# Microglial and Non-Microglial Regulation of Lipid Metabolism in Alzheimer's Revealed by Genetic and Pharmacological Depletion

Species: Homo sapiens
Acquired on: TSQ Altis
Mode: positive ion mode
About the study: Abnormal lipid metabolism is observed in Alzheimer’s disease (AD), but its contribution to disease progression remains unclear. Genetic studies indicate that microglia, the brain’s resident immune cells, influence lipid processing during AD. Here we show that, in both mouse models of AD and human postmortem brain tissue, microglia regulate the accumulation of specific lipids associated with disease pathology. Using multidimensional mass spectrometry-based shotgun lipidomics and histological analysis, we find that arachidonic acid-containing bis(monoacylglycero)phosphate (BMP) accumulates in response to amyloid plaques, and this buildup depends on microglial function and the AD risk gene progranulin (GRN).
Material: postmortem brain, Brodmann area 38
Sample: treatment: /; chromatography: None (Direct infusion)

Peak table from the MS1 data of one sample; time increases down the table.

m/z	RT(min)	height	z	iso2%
902.5	5.76	2.6e5	-	-
713.6	5.77	5.1e5	-	-
728.8	5.77	3.1e5	-	-
631.9	5.77	3.0e5	-	-
702.9	5.77	3.0e5	-	-
882.5	5.77	2.8e5	-	-
627.2	5.77	2.7e5	-	-
714.2	5.78	3.5e5	-	-
689.1	5.78	3.4e5	-	-
874.7	5.78	3.0e5	-	-
662.0	5.78	2.8e5	-	-
669.8	5.80	4.4e5	-	-
733.5	5.80	3.9e5	-	-
639.1	5.80	3.6e5	-	-
650.8	5.80	3.0e5	-	-
715.4	5.80	3.0e5	-	-
941.4	5.80	2.7e5	-	-
802.9	5.81	4.6e5	-	-
830.1	5.81	3.5e5	-	-
660.7	5.81	3.1e5	-	-
635.8	5.81	3.0e5	-	-
612.7	5.81	3.0e5	-	-
752.3	5.82	5.9e5	-	-
674.3	5.82	4.7e5	-	-
851.6	5.82	3.1e5	-	-
896.7	5.82	2.9e5	-	-
689.6	5.82	2.9e5	-	-
661.1	5.82	2.9e5	-	-
723.7	5.84	7.3e5	-	-
736.4	5.84	5.0e5	-	-
748.4	5.84	4.4e5	-	-
645.2	5.84	3.5e5	-	-
675.7	5.84	3.5e5	-	-
676.6	5.84	3.0e5	-	-
864.6	5.84	3.0e5	-	-
622.4	5.84	3.0e5	-	-
744.7	5.84	2.8e5	-	-
869.8	5.84	2.7e5	-	-
907.7	5.84	2.6e5	-	-
842.8	5.85	4.0e5	1	-
646.6	5.85	3.5e5	-	-
605.5	5.85	3.3e5	1	-
834.2	5.85	3.2e5	-	-
934.3	5.85	2.9e5	-	-
928.7	5.85	2.8e5	-	-
688.1	5.85	2.6e5	-	-
711.7	5.86	2.7e5	-	-
971.6	5.86	2.7e5	-	-
951.5	5.86	2.7e5	-	-
927.1	5.86	2.6e5	-	-
773.6	5.89	3.8e5	-	-
673.6	5.89	3.2e5	-	-
909.3	5.89	3.2e5	-	-
869.1	5.89	3.1e5	-	-
943.5	5.89	3.1e5	-	-
647.8	5.89	3.0e5	-	-
830.6	5.91	4.0e5	-	-
642.4	5.91	3.2e5	-	-
731.7	5.91	2.8e5	-	-
973.2	5.91	2.7e5	-	-
920.5	5.91	2.7e5	-	-
779.9	5.92	4.0e5	-	-
821.3	5.92	3.4e5	-	-
625.9	5.92	3.1e5	-	-
612.2	5.92	3.0e5	-	-
822.0	5.92	2.9e5	-	-
748.1	5.93	4.9e5	-	-
653.5	5.93	4.7e5	-	-
727.2	5.93	3.0e5	-	-
778.2	5.95	5.1e5	-	-
753.0	5.95	4.8e5	-	-
702.6	5.95	3.1e5	-	-
732.2	5.95	3.0e5	-	-
880.7	5.95	2.9e5	-	-
941.8	5.95	2.8e5	-	-
717.9	5.95	2.6e5	-	-
600.8	5.95	2.6e5	-	-
902.7	5.96	3.2e5	-	-
898.3	5.96	3.1e5	-	-
634.2	5.96	3.1e5	-	-
745.2	5.96	3.0e5	-	-
952.5	5.96	2.7e5	-	-
917.8	5.96	2.6e5	-	-
691.5	5.97	3.6e5	-	-
640.4	5.97	3.3e5	-	-
838.2	5.97	3.0e5	-	-
641.5	5.97	2.9e5	-	-
972.6	5.97	2.8e5	-	-
604.0	5.97	2.7e5	-	-
729.9	5.97	2.7e5	-	-
777.4	5.99	4.2e5	-	-
928.8	5.99	3.4e5	-	-
613.3	5.99	3.1e5	-	-
716.5	5.99	2.6e5	-	-
957.7	5.99	2.6e5	-	-
686.2	6.00	3.4e5	-	-
629.2	6.00	3.1e5	-	-
689.1	6.00	3.0e5	-	-
945.1	6.00	2.9e5	-	-
826.5	6.01	3.8e5	-	-
